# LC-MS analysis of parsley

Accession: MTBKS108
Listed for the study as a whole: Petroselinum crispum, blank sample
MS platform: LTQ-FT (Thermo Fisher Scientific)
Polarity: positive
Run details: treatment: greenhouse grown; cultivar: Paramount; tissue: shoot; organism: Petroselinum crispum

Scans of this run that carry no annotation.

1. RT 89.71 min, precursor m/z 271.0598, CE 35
152.919,77
202.948,999
229.112,36
252.164,22
253.176,57

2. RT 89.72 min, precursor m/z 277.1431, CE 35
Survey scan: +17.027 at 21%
83.038,486
151.113,84
221.248,73
231.146,138
234.282,112
235.229,999
241.004,82
248.298,95
249.085,77
259.246,552

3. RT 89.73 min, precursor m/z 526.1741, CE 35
351.052,133
359.163,95
396.421,92
420.333,126
465.384,184
467.875,111
480.289,189
507.397,999
508.389,521
509.110,351

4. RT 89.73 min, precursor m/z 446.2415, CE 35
251.286,237
372.097,170
382.903,179
390.207,193
397.046,197
400.087,220
428.188,999
429.132,349
430.128,391
437.379,174

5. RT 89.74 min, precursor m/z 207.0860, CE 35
88.992,211
110.964,96
128.862,334
132.963,558
144.996,394
146.992,196
151.021,999
176.067,303
177.078,149
189.044,998

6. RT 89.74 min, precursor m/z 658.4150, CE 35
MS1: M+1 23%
443.184,149
459.073,57
461.395,999
517.351,113
522.937,48
605.412,373
609.248,56
623.014,189
640.288,134
641.355,136

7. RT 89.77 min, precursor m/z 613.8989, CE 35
203.239,329
344.875,314
441.099,344
483.373,379
525.181,529
527.292,489
553.368,548
554.550,340
594.698,395
595.447,999

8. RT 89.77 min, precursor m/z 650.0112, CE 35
270.841,185
309.969,177
311.172,211
473.441,185
587.540,292
590.461,187
591.441,483
593.188,248
617.799,194
631.429,999

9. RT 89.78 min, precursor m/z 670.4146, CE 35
270.887,280
313.172,339
473.421,805
511.390,300
529.447,456
616.439,284
634.966,999
636.288,287
651.458,293
652.472,709

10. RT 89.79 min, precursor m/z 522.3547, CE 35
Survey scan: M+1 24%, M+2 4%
184.091,297
504.443,999

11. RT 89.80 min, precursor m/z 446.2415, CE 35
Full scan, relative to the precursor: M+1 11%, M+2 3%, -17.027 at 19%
159.152,154
280.817,323
288.242,170
338.843,380
385.474,199
389.444,141
397.306,167
418.315,259
428.305,999
429.224,478

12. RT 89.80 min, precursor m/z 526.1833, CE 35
338.211,192
353.272,183
357.372,203
417.164,191
449.102,182
466.302,245
467.189,234
507.404,999
508.184,905
509.188,549
